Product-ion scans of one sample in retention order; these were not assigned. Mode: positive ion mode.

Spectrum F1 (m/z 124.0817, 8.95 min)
mass/charge = 83.0510 105.0654 106.0674 106.9016 124.0828
height = 12.3 6.8 9.1 3.8 100.0

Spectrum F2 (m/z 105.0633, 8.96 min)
mass/charge = 95.0423 105.0639
height = 5.1 100.0

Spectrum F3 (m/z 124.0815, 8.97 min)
mass/charge = 78.0222 83.0544 95.0530 106.0678 108.0410 124.0818
height = 2.5 3.5 3.4 5.0 4.0 100.0

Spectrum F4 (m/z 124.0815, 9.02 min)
mass/charge = 83.0536 106.0708 124.0817
height = 3.2 2.9 100.0

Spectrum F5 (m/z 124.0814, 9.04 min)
mass/charge = 83.0521 106.0642 124.0818
height = 1.1 1.8 100.0

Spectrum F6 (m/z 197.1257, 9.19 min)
mass/charge = 81.0574 85.0919 98.0977 122.1016 152.0633 180.1006 197.1268
height = 5.7 11.1 12.5 8.6 8.2 8.2 100.0

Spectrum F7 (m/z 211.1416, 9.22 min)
mass/charge = 86.0884 97.0920 98.0542 114.0829 120.9729 126.0676 138.1284 165.1333 183.1506 211.1420
height = 13.7 5.0 7.6 8.2 9.4 7.9 9.4 7.0 6.7 100.0

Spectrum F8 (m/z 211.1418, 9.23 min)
mass/charge = 81.0642 86.0892 98.0531 135.1143 136.1185 147.0929 155.1486 183.0920 195.1083 211.1421
height = 3.6 14.7 7.3 11.3 5.5 5.3 3.8 3.9 2.3 100.0

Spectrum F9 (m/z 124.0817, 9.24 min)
mass/charge = 122.9668 123.0556 123.0863 123.9600 124.0809
height = 2.6 3.8 16.1 2.6 100.0

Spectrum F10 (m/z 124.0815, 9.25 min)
mass/charge = 79.0470 83.0469 106.0676 124.0826
height = 4.6 4.2 34.6 100.0

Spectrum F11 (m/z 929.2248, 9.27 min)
mass/charge = 299.0601 300.0620 355.0700 371.1006 372.1020 373.0999 430.0925 445.1158 446.1170 929.2242
height = 35.4 24.2 38.5 67.6 47.6 35.4 23.5 23.7 26.2 100.0

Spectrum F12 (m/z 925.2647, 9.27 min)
mass/charge = 225.0392 285.0074 299.0605 355.0681 356.0695 359.0330 371.1001 372.1018 429.0897 445.1184
height = 47.1 48.9 54.3 48.6 24.1 22.9 100.0 31.3 23.9 41.3

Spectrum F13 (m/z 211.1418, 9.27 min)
mass/charge = 84.0363 86.0818 112.0716 153.0627 154.0694 183.1550 196.1153 211.1422
height = 12.3 9.0 10.2 9.4 26.2 22.1 9.8 100.0

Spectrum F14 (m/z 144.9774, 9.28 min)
mass/charge = 121.9597 122.9648 123.9594 131.9539 133.9639 144.9781
height = 100.0 2.6 25.0 4.9 2.5 12.6

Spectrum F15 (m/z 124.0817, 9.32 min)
mass/charge = 83.0529 106.0672 124.0808
height = 8.5 13.2 100.0

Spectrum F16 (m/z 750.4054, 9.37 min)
mass/charge = 331.1453 333.0643 471.1455 653.3123 693.3506 695.3307 709.3810 710.3851 711.3807 712.3779
height = 7.1 4.8 8.5 4.6 19.1 5.5 100.0 46.2 31.7 15.3

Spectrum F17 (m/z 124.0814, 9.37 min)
mass/charge = 81.0599 83.0487 105.0604 106.0638 112.0335 124.0808
height = 2.2 16.5 6.0 6.0 3.6 100.0

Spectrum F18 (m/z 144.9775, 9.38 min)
mass/charge = 118.9464 121.9604 123.9574 131.9545 144.9755
height = 2.4 100.0 13.3 5.8 23.1

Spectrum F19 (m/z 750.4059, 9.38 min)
mass/charge = 219.0914 471.1547 474.1644 487.1720 653.3102 693.3477 709.3781 710.3831 711.3804 712.3823
height = 15.4 6.1 5.8 7.8 7.1 18.3 100.0 34.4 47.9 15.6

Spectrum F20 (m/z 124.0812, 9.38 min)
mass/charge = 83.0549 106.0715 124.0818
height = 2.6 5.5 100.0

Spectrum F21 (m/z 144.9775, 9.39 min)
mass/charge = 121.9605 122.0052 123.9589 131.9601 144.9775
height = 100.0 2.8 19.8 9.7 17.0

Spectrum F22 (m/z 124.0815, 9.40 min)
mass/charge = 81.0278 83.0529 106.0645 124.0818
height = 3.3 7.1 10.7 100.0

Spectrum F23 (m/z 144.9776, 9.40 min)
mass/charge = 98.0539 121.9611 123.9590 131.9591 133.9545 144.9785
height = 3.0 100.0 10.3 6.8 3.4 36.9

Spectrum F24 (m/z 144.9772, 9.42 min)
mass/charge = 98.0522 105.9512 118.9385 121.9613 122.9680 123.9579 131.9561 132.9630 133.9536 144.9744
height = 3.9 2.5 2.7 100.0 2.1 23.8 7.7 3.5 2.2 10.3

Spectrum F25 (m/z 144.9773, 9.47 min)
mass/charge = 104.0643 121.9603 123.9574 131.9586 143.0658 144.9784
height = 2.9 100.0 16.2 8.0 2.0 21.8

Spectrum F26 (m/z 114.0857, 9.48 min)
mass/charge = 86.0622 96.0736 107.9196 107.9726 114.0872
height = 10.0 11.4 12.2 5.9 100.0

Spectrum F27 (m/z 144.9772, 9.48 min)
mass/charge = 100.9852 121.9602 122.0698 122.9633 123.9598 131.9572 144.9783
height = 2.1 100.0 2.1 4.6 12.4 10.4 9.0

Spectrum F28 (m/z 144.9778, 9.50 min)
mass/charge = 100.9383 118.0602 121.9606 123.8590 123.9611 131.9536 133.9560 135.9647 144.9782
height = 3.0 3.0 100.0 2.0 11.7 11.0 10.1 4.3 21.9

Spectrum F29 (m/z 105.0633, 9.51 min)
mass/charge = 79.0457 105.0630
height = 10.7 100.0

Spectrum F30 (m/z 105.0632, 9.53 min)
mass/charge = 103.0454 105.0635
height = 18.6 100.0

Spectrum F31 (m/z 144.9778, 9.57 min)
mass/charge = 80.9264 120.9291 121.9599 121.9944 122.9651 123.9429 123.9596 131.9545 133.9542 144.9786
height = 2.6 2.3 100.0 2.6 3.9 2.1 5.6 11.6 3.9 14.9

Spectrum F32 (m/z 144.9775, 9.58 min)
mass/charge = 121.9601 123.9613 131.9566 132.9531 133.9551 144.9782
height = 100.0 13.6 14.0 2.1 2.4 15.2

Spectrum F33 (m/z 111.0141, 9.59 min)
mass/charge = 87.9954 97.0033 97.9989 98.9957 106.0083 107.0062
height = 10.4 100.0 14.1 5.5 22.1 9.8

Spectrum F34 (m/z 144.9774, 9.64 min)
mass/charge = 103.9468 118.0576 121.9315 121.9606 122.9599 123.9582 131.9555 144.9768
height = 2.2 2.7 3.3 100.0 3.2 10.3 15.2 16.5

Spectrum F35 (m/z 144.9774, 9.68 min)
mass/charge = 121.9601 123.9579 131.9549 144.9808
height = 100.0 24.5 4.4 19.7

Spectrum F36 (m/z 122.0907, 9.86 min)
mass/charge = 105.0634 106.0639 122.0916
height = 100.0 3.9 30.8

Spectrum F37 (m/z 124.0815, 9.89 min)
mass/charge = 83.0503 84.0498 106.0667 106.1213 107.0689 124.0808
height = 1.8 1.4 5.9 2.5 1.8 100.0

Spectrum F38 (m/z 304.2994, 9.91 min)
mass/charge = 80.9371 91.0471 212.2342 213.2366 214.2353 235.9666 261.8815 284.2954 302.3053 304.2959
height = 7.0 59.8 23.4 15.0 7.0 8.0 5.2 5.9 32.5 100.0

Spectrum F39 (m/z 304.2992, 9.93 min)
mass/charge = 91.0470 124.0727 131.0089 157.1254 212.2348 213.2304 222.9765 242.2529 302.3080 304.2959
height = 38.6 8.9 7.2 6.4 18.8 13.1 7.8 7.5 32.4 100.0

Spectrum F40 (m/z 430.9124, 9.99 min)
mass/charge = 90.9698 158.9573 182.8942 226.9486 228.9449 230.9744 252.8692 320.8644 362.9252 428.3189
height = 38.2 33.8 4.6 100.0 4.4 5.3 4.0 6.6 4.4 8.4

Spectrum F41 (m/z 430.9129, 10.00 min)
mass/charge = 90.9688 158.9595 159.0195 184.8816 184.8965 226.9493 228.9656 252.8777 298.9723 341.1504
height = 53.7 46.3 3.0 2.3 2.2 100.0 3.9 3.4 2.2 2.9

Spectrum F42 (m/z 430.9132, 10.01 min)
mass/charge = 82.9383 90.9691 158.9598 162.9948 219.1192 226.9493 248.0985 320.8665 344.0778 347.1522
height = 4.0 37.5 39.2 4.0 3.5 100.0 3.5 5.0 3.3 3.3

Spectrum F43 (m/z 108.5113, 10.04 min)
mass/charge = 77.9908 85.9971 86.9970 87.9956 95.0049 96.0021 97.0024 104.0108 105.0087 106.0081
height = 3.6 7.9 100.0 6.1 8.5 92.4 17.8 3.5 17.6 9.7

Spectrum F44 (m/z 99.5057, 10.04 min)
mass/charge = 74.9297 86.9969 87.9976 88.9940 90.9412 96.0018 97.0028 98.0004
height = 2.7 12.6 29.1 4.6 3.3 30.7 100.0 16.3

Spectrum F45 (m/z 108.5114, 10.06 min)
mass/charge = 77.9907 85.9989 86.9968 87.9963 95.0046 96.0024 97.0024 98.0057 99.9392 105.0090
height = 4.0 7.9 100.0 2.5 8.9 93.5 8.4 3.1 2.6 12.2

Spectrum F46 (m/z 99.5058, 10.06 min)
mass/charge = 74.9306 78.9887 86.9965 87.9979 88.0149 88.9947 90.9402 96.0026 97.0025 97.9991
height = 2.4 2.6 36.6 16.5 3.1 6.8 4.2 43.7 100.0 10.8

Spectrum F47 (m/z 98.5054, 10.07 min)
mass/charge = 77.9915 78.9908 85.9997 86.9969 87.9961 88.0159 90.9402 95.0025 96.0026 97.0033
height = 9.2 3.0 8.1 95.0 16.1 3.3 3.8 3.6 100.0 42.9

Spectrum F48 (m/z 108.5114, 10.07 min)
mass/charge = 77.9917 85.9984 86.9969 87.9983 95.0047 96.0024 97.0024 99.9414 105.0079
height = 4.4 10.3 100.0 4.7 7.7 76.3 3.2 3.6 7.7

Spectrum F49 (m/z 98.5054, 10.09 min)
mass/charge = 77.9900 85.9998 86.9968 87.0663 87.9962 90.9393 95.0049 96.0024 97.0025
height = 6.0 8.0 89.5 2.1 9.9 4.5 2.3 100.0 21.3

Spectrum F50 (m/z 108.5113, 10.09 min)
mass/charge = 77.9912 85.9997 86.9968 87.9995 95.0045 96.0021 97.0027 99.9414 105.0078
height = 7.8 11.2 100.0 2.0 8.7 87.6 2.7 2.8 14.5

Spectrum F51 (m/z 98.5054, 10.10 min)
mass/charge = 77.9909 79.0142 85.9994 86.9968 87.9966 88.0151 90.9409 95.0042 96.0024 97.0021
height = 9.0 2.1 5.6 96.2 5.9 2.1 5.2 5.1 100.0 11.1

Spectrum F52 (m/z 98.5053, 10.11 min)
mass/charge = 77.9903 85.9993 86.9967 87.9975 90.9399 95.0038 96.0026 97.0034
height = 5.2 2.4 90.9 2.9 4.3 6.7 100.0 10.8

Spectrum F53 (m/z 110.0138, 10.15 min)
mass/charge = 77.9913 85.9988 86.9969 90.9411 95.0050 96.0026 97.0026 99.0066 99.9412 105.0080
height = 7.5 6.9 100.0 2.5 4.7 82.4 2.9 9.7 3.0 10.0

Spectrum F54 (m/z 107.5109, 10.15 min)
mass/charge = 79.0460 85.9982 86.9975 88.9234 90.9011 90.9390 93.0156 95.0034 96.0024 105.0081
height = 6.6 100.0 28.6 12.6 5.5 15.9 28.0 48.1 22.0 17.3

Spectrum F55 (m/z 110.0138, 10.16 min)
mass/charge = 77.9904 85.9990 86.9964 90.9411 95.0037 96.0023 99.0052 105.0079 110.0135
height = 7.3 4.0 100.0 2.4 2.1 82.8 7.4 7.5 3.1

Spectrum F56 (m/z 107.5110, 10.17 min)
mass/charge = 85.9994 86.9956 87.9913 88.9248 93.0140 95.0037 96.0006 98.0079 104.0100 105.0046
height = 100.0 48.8 13.0 26.4 15.8 68.8 33.6 9.7 9.4 17.0

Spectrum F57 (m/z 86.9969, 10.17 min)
mass/charge = 84.0077 86.9938
height = 82.1 100.0

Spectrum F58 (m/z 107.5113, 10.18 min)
mass/charge = 76.9937 84.0050 85.9985 86.9951 88.9278 88.9485 89.9581 95.0052 96.0011 97.9235
height = 19.2 15.9 100.0 61.0 27.5 24.2 16.5 79.6 38.4 19.2

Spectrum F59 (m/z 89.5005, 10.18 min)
mass/charge = 77.9922 85.9990 86.9966 87.9388
height = 9.0 12.0 100.0 2.0

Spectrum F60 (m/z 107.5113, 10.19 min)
mass/charge = 77.0316 85.0122 85.9997 86.9988 90.9415 93.0156 95.0066 96.0020 102.0185 104.0116
height = 4.7 7.8 100.0 13.3 5.7 8.6 41.5 39.4 5.8 4.9

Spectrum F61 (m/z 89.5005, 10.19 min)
mass/charge = 77.9915 85.9997 86.9972 87.0668 87.1094
height = 22.9 11.7 100.0 5.2 2.5

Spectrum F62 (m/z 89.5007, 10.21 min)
mass/charge = 77.9913 85.9986 86.9969 87.0647 87.9992
height = 6.1 9.0 100.0 2.3 4.0

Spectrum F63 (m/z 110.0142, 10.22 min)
mass/charge = 77.9914 85.9998 86.9969 95.0042 96.0027 97.0023 99.0068 99.9401 105.0080
height = 7.7 5.1 100.0 5.5 91.2 4.4 11.5 3.1 12.1

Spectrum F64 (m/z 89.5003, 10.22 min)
mass/charge = 77.9910 85.9990 86.9968
height = 6.1 6.6 100.0

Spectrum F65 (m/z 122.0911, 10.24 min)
mass/charge = 90.9440 99.9409 103.0494 105.0633 106.0714 109.9375 110.0318 113.9583 119.0178 122.0903
height = 3.4 24.1 3.4 100.0 4.1 8.6 2.9 13.3 4.4 18.5

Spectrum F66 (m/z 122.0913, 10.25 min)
mass/charge = 88.0248 90.9444 99.9413 104.0525 104.1114 105.0641 107.0160 109.9356 113.9602 122.0896
height = 5.5 9.6 7.7 5.6 5.0 100.0 6.3 4.8 10.6 5.7

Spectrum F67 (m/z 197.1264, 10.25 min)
mass/charge = 110.0650 113.9533 124.1057 127.9369 154.0683 157.9994 165.9235 169.1329 172.9806 197.1250
height = 9.6 4.2 6.8 4.6 12.0 4.3 4.2 16.1 7.0 100.0

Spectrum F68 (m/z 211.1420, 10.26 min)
mass/charge = 84.9612 86.0903 93.9569 131.9232 131.9473 155.0763 162.0008 183.1449 200.0124 211.1407
height = 4.7 11.0 5.3 5.0 4.6 8.1 6.5 17.3 5.4 100.0

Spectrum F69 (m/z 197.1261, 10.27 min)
mass/charge = 117.9139 124.1060 135.9563 149.9541 154.0686 167.9971 169.1290 172.9743 190.9831 197.1269
height = 7.1 9.1 8.4 8.2 14.6 8.6 17.1 9.1 6.9 100.0

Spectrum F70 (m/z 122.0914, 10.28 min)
mass/charge = 79.0452 88.0232 89.9358 90.9421 97.9836 99.9411 100.9982 105.0638 113.9592 122.0916
height = 7.5 6.5 4.8 3.8 5.1 10.1 5.1 100.0 25.5 21.9

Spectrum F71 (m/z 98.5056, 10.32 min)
mass/charge = 77.9884 85.9989 86.9976 88.9455 90.9385 91.9958 95.0043 96.0025
height = 9.0 19.2 100.0 5.1 16.1 7.4 17.9 93.6

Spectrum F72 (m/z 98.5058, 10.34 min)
mass/charge = 77.9910 86.9966 88.9455 90.9401 95.0056 96.0027 96.1264 97.0023
height = 18.1 100.0 7.1 15.1 5.1 49.3 3.9 17.1

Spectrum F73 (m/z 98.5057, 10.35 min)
mass/charge = 86.9967 87.1031 90.9377 96.0026
height = 100.0 2.7 4.5 42.4

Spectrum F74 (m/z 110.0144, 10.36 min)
mass/charge = 86.0014 86.9969 90.0020 95.0054 96.0030 97.0040 98.0113 99.0074 99.9411 105.0084
height = 5.3 100.0 2.6 3.4 85.0 4.6 2.4 6.9 4.9 12.4

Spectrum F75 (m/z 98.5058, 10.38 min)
mass/charge = 78.0001 86.9968 90.9405 95.0039 96.0026
height = 12.2 100.0 9.1 6.6 92.5

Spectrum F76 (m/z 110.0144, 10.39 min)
mass/charge = 77.9912 86.0009 86.9972 87.9971 95.0045 96.0026 97.0051 99.0083 105.0069 106.0104
height = 7.4 6.3 99.2 3.6 6.2 100.0 3.1 3.5 8.9 4.7

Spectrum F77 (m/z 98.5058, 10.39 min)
mass/charge = 86.9967 90.9425 95.0031 96.0026 97.0022
height = 100.0 12.7 8.5 74.1 10.0

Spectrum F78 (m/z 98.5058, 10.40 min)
mass/charge = 77.9884 82.9894 86.0017 86.9958 95.0033 96.0033
height = 18.8 16.1 15.6 100.0 17.9 94.5

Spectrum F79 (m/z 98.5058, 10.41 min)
mass/charge = 77.9915 86.0002 86.9971 87.9968 96.0026 97.0021
height = 3.5 8.1 100.0 3.3 85.0 2.9

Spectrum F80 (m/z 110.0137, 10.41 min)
mass/charge = 77.9922 86.9967 87.9989 95.0044 96.0027 97.0034 98.0073 98.8693 99.0075 105.0089
height = 5.4 100.0 3.6 5.5 92.5 8.0 3.8 2.4 11.0 7.6

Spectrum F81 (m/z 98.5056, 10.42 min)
mass/charge = 77.9967 80.0384 86.9988 88.0161 90.9417 96.0028
height = 13.7 6.9 100.0 8.5 7.8 99.7

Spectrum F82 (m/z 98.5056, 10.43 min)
mass/charge = 77.9912 86.9970 90.0020 90.9422 96.0030 96.0433 96.0595
height = 8.4 74.0 10.0 8.8 100.0 5.6 4.4

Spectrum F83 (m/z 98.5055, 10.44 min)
mass/charge = 74.9302 77.9906 79.0116 86.9978 87.9949 90.9417 96.0005
height = 5.3 15.8 11.8 100.0 13.6 10.1 35.5

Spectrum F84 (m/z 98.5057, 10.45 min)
mass/charge = 86.0002 86.9990 87.9942 90.9198 90.9398 96.0029
height = 7.0 49.9 8.5 9.9 5.1 100.0

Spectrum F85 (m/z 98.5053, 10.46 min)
mass/charge = 77.9914 84.0006 85.9977 86.9971 90.9383 95.0022 96.0028 97.0008
height = 9.4 6.4 6.1 100.0 7.9 9.9 60.0 5.9

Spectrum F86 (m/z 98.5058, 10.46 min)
mass/charge = 86.9965 87.0287 87.0953 90.9391 95.0023 96.0024
height = 97.2 5.2 2.1 3.0 5.9 100.0

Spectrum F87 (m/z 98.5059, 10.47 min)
mass/charge = 77.9911 85.9979 86.0122 86.9981 87.1078 90.9432 95.0034 95.0217 96.0031
height = 5.8 7.3 5.8 53.7 6.0 11.7 11.3 8.2 100.0

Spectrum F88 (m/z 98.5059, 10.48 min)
mass/charge = 77.9903 86.9971 90.9414 96.0043
height = 13.5 85.2 12.6 100.0

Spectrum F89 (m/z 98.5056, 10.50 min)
mass/charge = 77.9910 78.9862 85.9969 86.9972 87.9991 90.9422 96.0026 96.0896 97.0035
height = 8.3 4.7 8.8 69.9 11.0 10.3 100.0 4.9 17.7

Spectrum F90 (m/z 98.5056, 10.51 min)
mass/charge = 77.9905 86.0006 86.9972 87.0612 88.0118 90.9451 96.0024
height = 8.5 8.5 100.0 5.4 5.6 7.1 59.1

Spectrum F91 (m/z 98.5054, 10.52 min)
mass/charge = 76.9933 77.9894 85.9971 86.9972 96.0035 96.1167
height = 5.0 5.2 4.2 58.4 100.0 6.2

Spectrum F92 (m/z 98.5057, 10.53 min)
mass/charge = 86.9978 96.0035 96.0341
height = 100.0 26.7 8.3

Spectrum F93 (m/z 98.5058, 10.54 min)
mass/charge = 86.9953 90.9366 94.9997 96.0033
height = 42.2 3.4 11.1 100.0

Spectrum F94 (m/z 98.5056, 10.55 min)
mass/charge = 86.9965 90.9408 95.0032 96.0039 96.9996
height = 100.0 10.7 6.7 47.0 12.4

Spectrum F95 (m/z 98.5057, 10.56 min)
mass/charge = 77.9907 78.9908 86.9968 96.0028
height = 20.8 8.9 94.7 100.0

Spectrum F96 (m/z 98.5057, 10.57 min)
mass/charge = 80.0043 86.9972 88.9253 94.9568 96.0026 97.0018
height = 6.5 100.0 3.6 13.1 87.9 13.1

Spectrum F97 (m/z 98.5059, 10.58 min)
mass/charge = 77.9920 85.9974 86.9977 90.9402 95.0053 96.0038
height = 11.1 10.8 100.0 6.9 11.5 28.5

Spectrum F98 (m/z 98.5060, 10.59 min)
mass/charge = 79.0083 86.0010 86.9980 90.9410 95.0050 96.0018 96.1228 97.0030
height = 9.5 6.6 100.0 4.8 8.2 51.3 4.5 6.1

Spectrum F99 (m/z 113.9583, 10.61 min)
mass/charge = 90.9407 100.9401 108.0060 108.9511 113.9589
height = 61.8 7.5 15.6 25.8 100.0

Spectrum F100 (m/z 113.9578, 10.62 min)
mass/charge = 90.9399 92.9456 97.0206 98.9999 100.9355 107.9413 108.9529 113.9587
height = 100.0 9.6 13.1 12.2 18.8 8.3 19.2 96.5

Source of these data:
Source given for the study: Homo sapiens
MS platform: maXis
Preparation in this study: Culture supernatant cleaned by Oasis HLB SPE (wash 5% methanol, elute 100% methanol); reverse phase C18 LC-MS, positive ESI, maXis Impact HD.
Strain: Staphylococcus epidermidis NIHLM003
Setting: aerobic
Extract: SPE, 100% methanol elution
Medium: tryptic soy broth
Material: culture supernatant
Method: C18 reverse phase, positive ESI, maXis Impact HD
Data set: HMP cultures full set
